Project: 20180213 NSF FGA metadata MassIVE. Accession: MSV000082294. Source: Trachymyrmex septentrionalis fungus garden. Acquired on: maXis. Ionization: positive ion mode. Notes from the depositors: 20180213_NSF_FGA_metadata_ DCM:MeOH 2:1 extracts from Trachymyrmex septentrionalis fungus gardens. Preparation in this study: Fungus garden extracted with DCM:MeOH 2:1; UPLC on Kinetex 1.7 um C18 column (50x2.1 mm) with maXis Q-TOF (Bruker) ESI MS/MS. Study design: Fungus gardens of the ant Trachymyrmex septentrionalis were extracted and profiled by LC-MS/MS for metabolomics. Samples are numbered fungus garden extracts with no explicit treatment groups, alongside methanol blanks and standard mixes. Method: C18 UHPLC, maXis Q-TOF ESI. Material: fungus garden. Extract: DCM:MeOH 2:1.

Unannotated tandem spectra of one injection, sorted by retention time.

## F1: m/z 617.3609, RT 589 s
m/z        Relative
---------------------
163.1073   73
203.1041   70
203.1402   92
219.1729   999
220.1709   192
317.0787   70
333.1121   343
335.0985   75
336.1190   98
351.1313   115
477.2567   79
477.9972   87
569.2778   87
617.3660   92

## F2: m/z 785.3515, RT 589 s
m/z        Relative
---------------------
107.0503   158
163.1091   146
175.1336   162
219.1644   315
415.1812   308
447.3326   183
478.9619   126
563.2280   999
564.2357   279
619.2841   356
620.2889   174
693.3872   132
711.2890   139
782.8698   149

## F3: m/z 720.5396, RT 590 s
m/z        Relative
---------------------
189.1671   98
280.1532   89
327.0822   153
328.0901   121
385.1635   86
452.3090   198
453.2176   139
496.2951   127
564.4263   134
580.3697   84
593.3691   189
608.4151   356
609.4236   169
720.5311   999

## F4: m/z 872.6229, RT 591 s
m/z        Relative
---------------------
270.1625   60
283.1780   58
325.1231   52
331.1585   45
332.1719   43
334.1560   77
362.1607   61
383.1279   43
700.4708   66
701.4796   44
812.5914   44
813.6065   90
870.5945   132
872.6136   999

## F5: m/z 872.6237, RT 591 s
m/z        Relative
---------------------
296.1224   77
313.1508   60
317.1467   73
334.1583   92
363.1512   68
386.1721   65
419.2134   77
617.3968   68
758.4959   111
812.5993   251
813.6067   63
869.6011   81
870.6161   220
872.6282   999

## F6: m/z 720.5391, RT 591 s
m/z        Relative
---------------------
260.1293   126
278.1425   136
280.1533   169
324.1404   165
327.0767   115
384.1664   134
436.2661   200
452.3000   175
496.2806   131
548.4005   237
593.3718   114
608.4120   694
609.4190   166
720.5366   999

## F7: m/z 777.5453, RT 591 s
m/z        Relative
---------------------
115.0752   136
221.0409   93
221.0822   257
238.0763   87
249.0737   102
265.0693   162
267.0863   396
286.0959   104
580.3723   91
618.1368   115
665.4280   123
719.5170   283
775.5323   316
777.5483   999

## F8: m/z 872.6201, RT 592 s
m/z        Relative
---------------------
290.1662   128
300.1581   98
322.1199   92
362.1592   96
380.1642   72
643.5526   76
697.4589   70
699.4796   86
700.4377   70
701.4867   97
775.5766   83
812.6028   242
870.6047   330
872.6184   999

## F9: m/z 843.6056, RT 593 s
m/z        Relative
---------------------
125.0840   202
163.1054   535
219.1678   190
360.1603   225
497.3175   217
563.2405   223
619.2759   308
672.5081   202
783.5782   229
783.6127   194
785.5782   198
840.5624   206
841.6203   192
843.6019   999

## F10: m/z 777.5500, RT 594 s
m/z        Relative
---------------------
195.0002   148
219.1734   603
221.0826   185
249.0747   312
267.0826   390
511.3588   407
512.3652   439
513.3616   348
553.4079   159
555.4184   180
774.5947   720
775.5581   320
775.6040   618
777.5491   999

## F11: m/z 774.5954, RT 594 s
m/z        Relative
---------------------
219.1740   392
220.1801   102
249.0755   66
267.0895   211
293.1879   252
497.3449   87
511.3585   999
512.3636   341
513.3654   85
553.3960   122
555.4253   132
568.4142   68
719.5440   86
774.5984   971

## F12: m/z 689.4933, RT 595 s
m/z        Relative
---------------------
121.0633   71
188.0135   91
193.0413   95
300.0540   74
465.2463   230
505.1026   80
511.3306   70
552.5180   82
577.3676   406
582.0171   67
625.5814   98
686.4299   76
687.4171   67
689.4910   999

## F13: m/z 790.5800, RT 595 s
m/z        Relative
---------------------
117.9579   103
219.1730   146
261.0804   142
306.1113   126
348.1786   131
418.2837   122
447.2108   94
460.2546   93
549.3312   106
622.7634   101
734.5266   120
786.5602   112
787.6011   205
790.5763   999

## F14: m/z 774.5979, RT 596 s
m/z        Relative
---------------------
195.0007   109
219.1738   695
220.1740   149
249.0726   110
293.1985   143
306.1916   104
497.3398   120
511.3580   999
512.3547   292
513.3681   103
554.4156   84
555.4120   239
759.5999   87
774.5966   842

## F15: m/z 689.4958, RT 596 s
m/z        Relative
---------------------
177.1900   48
198.0881   44
240.0607   54
443.9215   46
465.2411   96
466.2408   52
478.8857   53
516.1902   45
577.3713   291
578.3631   65
631.4996   48
672.1082   48
687.2942   43
689.4940   999

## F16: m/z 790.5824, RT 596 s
m/z        Relative
---------------------
124.0806   137
219.1739   198
255.2356   134
417.3199   107
423.2527   120
445.7358   112
506.3097   127
618.4375   238
678.4491   126
732.5573   132
733.5259   135
786.5976   279
787.5832   461
790.5828   999

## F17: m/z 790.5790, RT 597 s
m/z        Relative
---------------------
303.1949   77
323.1604   99
351.2332   80
394.1813   67
421.2593   69
548.3751   77
618.4402   87
674.4723   70
678.4472   67
786.5880   173
787.5759   149
788.5721   92
788.5994   91
790.5806   999

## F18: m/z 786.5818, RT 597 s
m/z        Relative
---------------------
156.1563   32
164.0394   32
197.0734   38
216.9681   32
281.0968   37
345.8047   38
562.3077   35
563.2471   36
672.4450   50
673.4553   48
674.4632   121
704.9676   37
784.5684   127
786.5865   999

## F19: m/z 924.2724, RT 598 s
m/z        Relative
---------------------
266.9928   175
281.0522   233
297.0830   179
299.0615   377
341.0152   254
355.0669   999
356.0727   294
357.0657   375
359.0278   184
360.0206   200
371.1006   359
372.0955   156
373.0923   155
429.0895   570

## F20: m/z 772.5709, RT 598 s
m/z        Relative
---------------------
194.1228   157
207.1293   107
219.1724   142
279.1527   82
335.2191   394
336.2338   169
391.2819   342
392.2804   150
512.3767   80
519.3514   135
575.4230   90
732.9833   90
770.5425   108
772.5683   999

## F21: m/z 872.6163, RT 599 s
m/z        Relative
---------------------
110.0705   143
362.1607   159
477.1498   127
533.2531   237
592.2637   250
593.2554   127
634.3322   118
637.9715   124
810.5982   137
812.5953   143
813.5847   219
868.6423   128
870.5994   159
872.6207   999

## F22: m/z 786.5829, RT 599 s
m/z        Relative
---------------------
149.0604   19
281.0990   32
363.3372   22
544.3180   41
562.3395   32
563.2299   34
672.4528   70
673.4536   27
674.4633   86
675.4632   64
676.4733   32
783.5746   21
784.5733   147
786.5875   999

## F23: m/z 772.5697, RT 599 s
m/z        Relative
---------------------
145.0808   130
166.0911   128
194.1257   112
195.0053   168
207.1290   155
335.2185   790
336.2211   170
391.2780   590
392.2774   196
395.2350   112
511.3539   112
519.3604   150
579.5643   139
772.5618   999

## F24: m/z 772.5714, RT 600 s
m/z        Relative
---------------------
167.1013   97
195.0020   126
246.9568   91
265.0683   160
335.2180   308
349.2352   104
391.2818   493
511.3715   125
519.3658   151
555.4005   110
689.9710   95
725.3770   99
769.5773   130
772.5694   999

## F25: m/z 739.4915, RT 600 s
m/z        Relative
---------------------
170.9653   26
205.0024   34
209.1173   31
211.1433   27
221.0196   27
315.1559   31
325.0649   26
391.2547   52
521.3937   29
651.5406   28
652.5421   32
719.5218   27
735.4681   32
739.4927   999

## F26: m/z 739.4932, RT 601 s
m/z        Relative
---------------------
167.9948   28
170.1034   34
251.1476   32
279.1342   49
293.0166   28
324.7874   30
391.2650   65
392.2734   39
408.7763   31
410.2751   87
503.0145   27
522.3950   30
556.9693   28
739.4916   999

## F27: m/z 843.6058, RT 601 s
m/z        Relative
---------------------
173.0560   98
173.0743   122
222.1495   102
500.8566   148
619.2791   108
675.9229   99
690.5023   110
691.5178   275
692.5244   160
707.3086   129
761.6025   169
784.5804   190
840.6222   119
843.6040   999

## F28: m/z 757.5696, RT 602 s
m/z        Relative
---------------------
306.1515   22
431.2567   69
432.2361   74
433.2270   40
475.2950   29
515.3911   86
516.3903   25
543.3766   35
544.3665   55
645.4422   83
646.4549   73
691.5148   25
755.5183   44
757.5660   999

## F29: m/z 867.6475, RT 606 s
m/z        Relative
---------------------
169.0555   204
263.1157   169
331.0495   171
352.9644   169
487.3566   189
575.4377   183
593.2654   243
633.0351   177
694.4490   185
864.5924   323
865.1048   999
865.6016   300
866.0917   212
867.6500   600

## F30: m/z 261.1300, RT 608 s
m/z        Relative
---------------------
117.0610   53
117.9582   146
134.9187   89
149.0994   92
175.0320   86
176.8553   77
185.9242   131
230.8946   170
245.0963   67
245.1515   79
261.1288   999

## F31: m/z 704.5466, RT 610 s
m/z        Relative
---------------------
190.1188   138
226.1187   143
263.1241   287
286.1464   436
287.1471   321
304.1541   561
305.1647   123
322.1612   999
332.1528   147
350.1615   346
434.2899   401
435.2991   120
591.3989   169
592.3980   178

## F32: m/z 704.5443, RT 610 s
m/z        Relative
---------------------
190.1233   437
276.1561   358
286.1432   999
304.1542   584
305.1533   455
322.1659   696
350.1535   391
434.2896   795
462.2863   433
463.2786   315
480.3000   309
592.4177   225
593.4343   253
704.5498   452

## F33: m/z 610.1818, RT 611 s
m/z        Relative
---------------------
147.0660   167
167.0552   146
221.0831   389
239.0935   310
240.0961   156
266.9966   328
281.0514   340
285.0101   409
299.0590   410
355.0679   999
356.0700   394
357.0731   217
400.9874   201
418.9979   141

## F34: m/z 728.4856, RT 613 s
m/z        Relative
---------------------
335.1318   144
355.1017   128
453.2190   181
456.3457   135
558.2847   154
579.3486   218
606.3833   204
614.3979   130
657.4448   179
683.4216   999
684.4229   307
685.4300   126
726.4979   236
728.4780   127

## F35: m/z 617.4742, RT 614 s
m/z        Relative
---------------------
101.0685   355
123.0402   300
167.0815   372
305.7938   355
337.0164   307
397.0354   307
464.1324   279
477.9941   272
508.3708   386
539.9954   730
563.3124   289
576.0028   334
615.5668   699
617.4792   999

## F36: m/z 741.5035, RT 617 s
m/z        Relative
---------------------
135.9693   121
185.0807   106
445.1648   138
461.3577   116
504.3245   129
527.0670   121
603.5155   121
629.4312   145
657.6582   138
682.4615   144
738.8433   170
739.1693   228
739.4977   225
741.5015   999

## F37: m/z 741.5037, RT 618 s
m/z        Relative
---------------------
117.9609   126
150.0469   145
200.0334   109
219.1696   264
227.0580   112
240.9012   111
365.1464   102
380.9965   120
482.3256   102
506.3002   119
590.4255   122
739.5117   116
739.6061   116
741.5042   999

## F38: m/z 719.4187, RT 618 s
m/z        Relative
---------------------
158.9661   167
219.1724   417
220.1866   155
368.9579   118
390.2908   146
436.9857   122
539.1745   119
552.3225   148
607.3888   390
632.9890   139
649.0325   122
663.4518   420
716.4459   136
719.4263   999

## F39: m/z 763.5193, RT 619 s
m/z        Relative
---------------------
97.0793    108
98.0671    113
101.0696   999
102.0733   215
107.9759   130
158.9636   79
164.0035   91
376.1865   79
551.2108   87
608.3865   77
662.3252   109
664.3175   92
664.4439   146
667.4581   85

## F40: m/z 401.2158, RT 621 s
m/z        Relative
---------------------
115.9646   330
117.9583   336
230.0568   113
246.0865   308
264.0888   123
288.9246   146
344.6700   125
345.6698   213
352.6827   999
353.1776   400
353.6823   473
353.9613   120
354.1709   112
354.6749   288

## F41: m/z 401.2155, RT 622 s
m/z        Relative
---------------------
118.9573   96
246.0901   121
257.1833   143
278.0976   108
317.9832   112
326.1451   118
345.1585   130
350.0061   129
352.6778   999
353.1822   725
353.6728   564
354.1792   265
354.6744   116
399.3244   102

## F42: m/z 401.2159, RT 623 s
m/z        Relative
---------------------
134.9759   183
172.9735   160
235.0914   163
325.1062   156
329.9852   493
344.6566   253
346.8636   146
352.6787   999
353.1801   711
353.6831   648
354.1646   270
354.1819   296
354.3140   155
354.6738   151

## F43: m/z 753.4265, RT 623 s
m/z        Relative
---------------------
151.1166   87
495.2806   47
551.3313   82
557.0515   55
607.3898   115
650.4394   53
685.4338   999
686.4307   177
687.4567   158
691.4243   66
691.9332   52
726.1588   67
749.5475   53
750.5156   94

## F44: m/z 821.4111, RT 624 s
m/z        Relative
---------------------
155.1185   118
162.0126   70
189.1386   117
219.1701   78
260.0110   72
407.9442   105
430.1699   79
533.9926   84
553.6460   71
576.3287   108
685.4395   999
686.4418   246
687.4514   198
819.6093   78

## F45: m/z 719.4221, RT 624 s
m/z        Relative
---------------------
321.2868   173
428.1000   184
439.2003   485
495.2599   759
496.2630   291
551.3308   937
552.3380   401
607.3922   484
608.4012   180
663.4521   600
664.4699   150
707.9308   152
716.5048   236
719.4232   999

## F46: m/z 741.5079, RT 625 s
m/z        Relative
---------------------
179.0700   105
215.1939   103
227.1869   107
344.1412   90
380.9754   109
431.1329   93
658.0063   103
676.2862   89
685.4351   259
686.4402   157
716.8504   109
738.8864   115
739.4933   103
741.5135   999

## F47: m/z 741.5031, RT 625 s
m/z        Relative
---------------------
126.0991   60
200.1371   70
226.9465   51
242.1378   66
266.1156   73
376.9598   71
391.8013   60
421.2095   52
549.0674   51
559.5300   61
615.3828   54
656.4053   52
685.4410   104
741.5017   999

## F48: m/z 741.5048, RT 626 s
m/z        Relative
---------------------
170.0903   47
185.1337   53
261.1375   47
555.4140   56
560.5175   68
615.3754   55
685.4308   68
720.5271   52
736.7697   53
737.5278   71
739.1611   52
739.5028   57
739.6348   47
741.5046   999

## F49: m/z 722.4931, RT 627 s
m/z        Relative
---------------------
228.1086   31
299.3132   32
354.2645   35
359.0193   34
495.2586   122
551.3242   101
552.3148   45
584.5326   35
589.4669   40
607.3698   45
685.3622   61
685.4321   999
719.4207   238
720.4248   61

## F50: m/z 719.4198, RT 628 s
m/z        Relative
---------------------
173.0406   195
193.0821   191
279.0517   151
308.0751   160
327.2314   233
347.0063   155
495.2803   197
551.3263   323
552.3190   200
588.6023   153
607.4229   188
663.4652   191
717.4669   215
719.4122   999

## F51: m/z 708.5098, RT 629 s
m/z        Relative
---------------------
383.1491   88
439.2145   284
495.2669   999
496.2698   390
497.2849   103
551.3270   954
552.3303   261
607.3880   520
608.3973   245
609.4101   81
663.4515   378
664.4579   216
687.1456   84
705.4681   82

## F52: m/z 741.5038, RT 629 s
m/z        Relative
---------------------
195.0067   28
202.0839   26
301.2110   30
309.1216   26
325.0502   28
391.2823   49
392.2791   32
577.9905   24
591.3700   24
644.9945   36
671.4449   29
673.4243   25
685.4183   34
741.5092   999

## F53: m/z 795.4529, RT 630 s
m/z        Relative
---------------------
165.0134   224
203.0285   186
231.2455   180
273.0166   175
319.0404   154
353.1822   156
425.1504   156
467.2025   182
685.4562   226
703.3600   156
711.3729   177
791.5328   192
793.5109   247
795.4530   999

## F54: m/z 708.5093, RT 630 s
m/z        Relative
---------------------
121.0998   87
261.0477   101
383.1403   109
439.1993   411
495.2644   757
496.2226   77
496.2690   316
551.3304   999
552.3273   297
607.3868   549
608.3926   108
663.4638   282
664.4533   172
665.4457   77

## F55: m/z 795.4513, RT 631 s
m/z        Relative
---------------------
117.0896   81
203.1129   95
239.0457   80
286.9875   82
355.0717   82
451.2101   90
495.2519   81
501.2904   73
511.1483   87
511.2195   109
567.2810   84
793.5491   134
793.6038   73
795.4500   999

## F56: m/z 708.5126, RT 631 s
m/z        Relative
---------------------
153.1616   89
176.1181   99
177.1200   92
270.0004   87
495.2622   897
496.2638   117
551.3294   999
552.3110   107
552.3350   141
553.3394   106
607.3925   424
608.3949   382
663.4512   470
708.5065   89

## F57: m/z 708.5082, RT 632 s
m/z        Relative
---------------------
439.2029   230
495.2637   539
496.2817   133
497.2764   114
551.3320   999
552.3296   323
583.1523   112
607.3983   515
608.3962   384
609.4363   117
663.4561   602
663.5176   121
664.4503   320
686.4496   114

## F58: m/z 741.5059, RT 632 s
m/z        Relative
---------------------
135.1126   778
166.0941   866
172.9876   654
226.9242   752
276.0081   698
339.1531   919
391.2874   999
431.1975   804
512.9777   716
516.3200   734
558.8999   672
574.9834   663
617.0118   690
739.4969   698

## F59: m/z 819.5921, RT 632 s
m/z        Relative
---------------------
276.9483   72
348.9861   65
455.1661   69
575.4401   64
604.9874   85
685.4371   140
705.4557   76
708.4822   83
774.4484   63
777.0198   78
816.0545   75
817.5776   287
817.8719   76
819.5939   999

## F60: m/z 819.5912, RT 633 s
m/z        Relative
---------------------
173.0835   85
261.1064   90
272.9916   127
305.9795   92
309.1099   110
463.1900   85
470.1187   84
669.4083   122
685.4537   97
686.4662   86
693.0809   92
696.4156   90
817.5930   464
819.6029   999

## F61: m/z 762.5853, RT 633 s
m/z        Relative
---------------------
101.0825   235
190.8960   186
198.9680   144
321.1684   195
336.2165   191
382.1923   146
476.3415   194
495.3475   194
546.0048   166
551.4218   154
596.0075   150
606.4680   245
650.4404   201
762.5836   999

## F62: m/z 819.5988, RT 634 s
m/z        Relative
---------------------
154.1100   100
182.9842   95
261.1301   80
273.1861   115
309.1340   97
550.4149   79
578.9973   95
651.3933   79
682.2819   82
707.5085   77
774.1816   103
817.5798   268
818.0955   100
819.5979   999

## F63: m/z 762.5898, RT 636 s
m/z        Relative
---------------------
101.0678   245
175.0633   198
247.2060   189
343.0114   150
392.2806   173
448.3283   234
492.3228   363
494.3471   168
606.4697   568
650.4603   282
651.4590   257
717.4470   172
759.4688   200
762.5857   999

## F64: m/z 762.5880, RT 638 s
m/z        Relative
---------------------
124.0421   287
216.1383   397
217.1485   267
280.1709   260
383.2467   284
424.1342   332
527.0087   281
605.4636   489
606.4774   411
607.4875   999
635.8894   287
650.4600   407
650.4939   390
671.4079   294

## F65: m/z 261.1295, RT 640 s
m/z        Relative
---------------------
159.0671   959
167.0849   330
185.1074   480
191.1075   999
192.8697   490
198.9776   659
219.1725   709

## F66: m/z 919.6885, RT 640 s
m/z        Relative
---------------------
198.9673   132
307.2655   98
309.0952   107
311.1074   269
312.1116   130
321.1496   136
357.1715   106
465.0068   141
477.2777   153
803.5323   103
853.4735   175
916.2048   117
917.6415   109
919.6807   999

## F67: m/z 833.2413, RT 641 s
m/z        Relative
---------------------
168.0527   196
282.0473   244
283.0531   203
341.0151   364
342.0491   192
355.0662   999
357.0602   305
360.0133   176
415.0371   240
429.0839   326
430.0839   291
489.0583   180
503.1061   192
831.5915   320

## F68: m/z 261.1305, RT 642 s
m/z        Relative
---------------------
184.1133   159
185.1022   76
189.0311   126
216.1236   115
219.1481   79
259.1126   123
259.1454   50
261.1308   999

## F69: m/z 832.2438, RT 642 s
m/z        Relative
---------------------
149.0378   257
221.0848   712
222.0971   187
239.0941   538
281.0578   442
285.0053   216
299.0614   318
341.0194   403
344.9734   270
355.0684   999
356.0693   228
357.0649   359
505.1200   193
772.5966   326

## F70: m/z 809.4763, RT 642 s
m/z        Relative
---------------------
166.0856   141
266.0690   137
359.2212   102
401.1295   146
420.3590   99
474.8774   103
489.2277   140
550.9452   146
607.3578   109
623.3694   95
641.4143   119
746.9890   105
751.5866   96
809.4807   999

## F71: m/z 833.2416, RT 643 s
m/z        Relative
---------------------
132.9888   245
149.0407   432
173.0770   240
221.0799   534
239.0939   323
265.0793   224
267.0043   245
282.0521   311
299.0641   687
301.0574   230
341.0216   422
355.0703   999
356.0731   309
415.0372   234

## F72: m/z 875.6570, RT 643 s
m/z        Relative
---------------------
177.0552   89
207.0756   75
355.0728   78
356.0722   105
444.2066   65
537.4920   77
594.2878   80
596.9782   68
760.4971   90
789.3484   99
872.1778   77
872.5784   117
873.0950   158
875.6652   999

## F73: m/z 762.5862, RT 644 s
m/z        Relative
---------------------
260.1284   84
262.1445   127
288.1287   67
306.1288   102
308.2287   72
362.1889   110
426.2273   72
538.3240   200
539.3560   83
605.4519   74
650.4695   389
651.4725   104
760.7816   70
762.5962   999

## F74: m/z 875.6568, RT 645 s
m/z        Relative
---------------------
182.1899   138
261.0681   121
309.2729   143
400.9708   132
437.0182   108
521.1082   140
595.2787   108
661.0260   118
810.9604   109
811.3931   108
872.5805   129
873.0393   117
873.5748   155
875.6462   999

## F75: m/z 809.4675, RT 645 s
m/z        Relative
---------------------
226.9476   142
249.0703   84
267.0893   92
301.2348   90
384.8435   122
422.1542   109
466.8637   113
469.0479   103
530.2704   86
636.4932   84
739.4276   84
805.6233   86
807.4258   90
809.4581   999

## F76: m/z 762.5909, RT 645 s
m/z        Relative
---------------------
280.1601   78
306.1286   73
308.1341   66
344.1898   93
380.2108   65
392.2771   68
418.2557   70
492.3488   66
495.3581   95
538.3358   64
606.4725   63
650.4612   349
651.4669   121
762.5876   999

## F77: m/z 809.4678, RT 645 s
m/z        Relative
---------------------
150.9359   85
157.1218   53
181.9473   77
190.9731   69
221.0795   64
263.0805   61
279.0792   90
378.9053   54
398.9679   60
411.2572   58
509.3107   59
743.0692   54
806.6210   90
809.4650   999

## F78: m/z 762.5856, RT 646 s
m/z        Relative
---------------------
158.9639   62
260.1368   83
306.1385   171
377.2480   66
392.2787   66
437.2722   71
492.3311   122
494.3500   198
538.3349   66
594.0274   71
650.4605   453
651.4724   254
661.5276   64
762.5854   999

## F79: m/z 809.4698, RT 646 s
m/z        Relative
---------------------
120.9612   43
217.1062   42
312.9783   31
367.0608   40
398.8515   40
469.2115   32
482.2148   41
539.0497   40
577.4047   43
592.4669   39
755.4885   39
805.6326   64
807.6117   42
809.4616   999

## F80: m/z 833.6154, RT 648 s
m/z        Relative
---------------------
105.0553   95
239.0926   101
248.9724   90
267.0791   138
285.0954   271
355.0661   211
365.1410   115
479.2418   92
683.4267   162
773.5826   146
787.4659   107
831.6190   852
831.9077   120
833.6141   999

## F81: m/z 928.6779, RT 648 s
m/z        Relative
---------------------
115.0790   170
115.9562   116
213.9755   174
290.9533   181
358.9977   118
362.1440   138
362.9257   112
430.1141   123
480.8502   155
646.9448   118
657.0550   111
741.0320   121
754.4957   126
928.6750   999

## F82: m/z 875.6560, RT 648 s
m/z        Relative
---------------------
130.9930   114
217.1035   187
227.9527   71
318.9949   71
333.2392   87
507.3413   74
738.9720   92
809.4620   124
810.4629   91
812.9899   77
836.9622   70
872.1714   82
873.0922   102
875.6584   999

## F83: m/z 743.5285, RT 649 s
m/z        Relative
---------------------
177.1573   125
219.1662   145
226.1381   154
327.0460   178
355.0670   130
404.9550   100
421.0075   158
476.3770   102
479.0042   111
482.3583   103
579.4807   227
702.9252   123
740.0693   156
743.5275   999

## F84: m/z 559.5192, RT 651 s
m/z        Relative
---------------------
123.9855   201
148.9218   138
157.9825   120
174.0481   116
233.2251   112
260.9210   160
287.0013   136
289.1704   101
432.9876   129
460.1378   120
515.2648   118
515.3123   101
557.5346   101
559.5149   999

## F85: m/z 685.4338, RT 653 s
m/z        Relative
---------------------
149.0459   104
205.1909   122
266.9867   87
360.0327   141
415.0147   114
429.0923   137
531.4510   86
578.2116   95
588.5162   122
619.5167   112
652.9407   88
681.2609   93
682.2848   123
685.4355   999

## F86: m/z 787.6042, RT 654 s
m/z        Relative
---------------------
158.9630   102
191.9419   92
293.1382   97
318.9977   98
381.1201   135
400.9673   90
416.1903   105
480.0129   133
534.7858   175
591.8497   128
784.1263   125
784.1728   185
786.0222   107
787.6056   999

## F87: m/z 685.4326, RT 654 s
m/z        Relative
---------------------
191.0322   552
207.1878   544
221.0882   430
247.0629   601
259.0179   764
295.1081   999
304.9807   650
363.3427   479
365.2251   690
373.2732   414
430.9619   503
505.3536   447
556.9689   422
667.0850   804

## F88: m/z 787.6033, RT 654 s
m/z        Relative
---------------------
124.0905   191
195.0002   116
328.9888   124
334.9158   167
352.2331   135
370.1301   125
371.1277   157
469.1922   114
483.0361   141
484.1927   130
648.4321   122
784.1258   140
784.2002   145
787.6000   999

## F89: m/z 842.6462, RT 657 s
m/z        Relative
---------------------
305.1680   99
321.1442   79
368.1541   64
431.1896   97
458.9422   65
533.0188   89
542.9907   79
640.9916   105
645.0185   96
728.5160   106
730.5143   136
733.5143   92
840.6220   190
842.6510   999

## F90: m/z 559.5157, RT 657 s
m/z        Relative
---------------------
176.0669   192
217.1074   134
273.0385   142
277.2273   140
286.0632   150
310.9920   165
389.2875   111
456.8585   175
491.8488   130
515.3085   113
516.3131   144
521.0426   103
557.5229   107
559.5085   999

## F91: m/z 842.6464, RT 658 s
m/z        Relative
---------------------
167.0754   76
168.9876   90
477.3107   111
483.2657   75
510.1986   75
581.2440   69
596.8924   75
608.2185   70
725.1315   67
728.5252   115
730.5176   156
840.6203   186
840.7695   72
842.6533   999
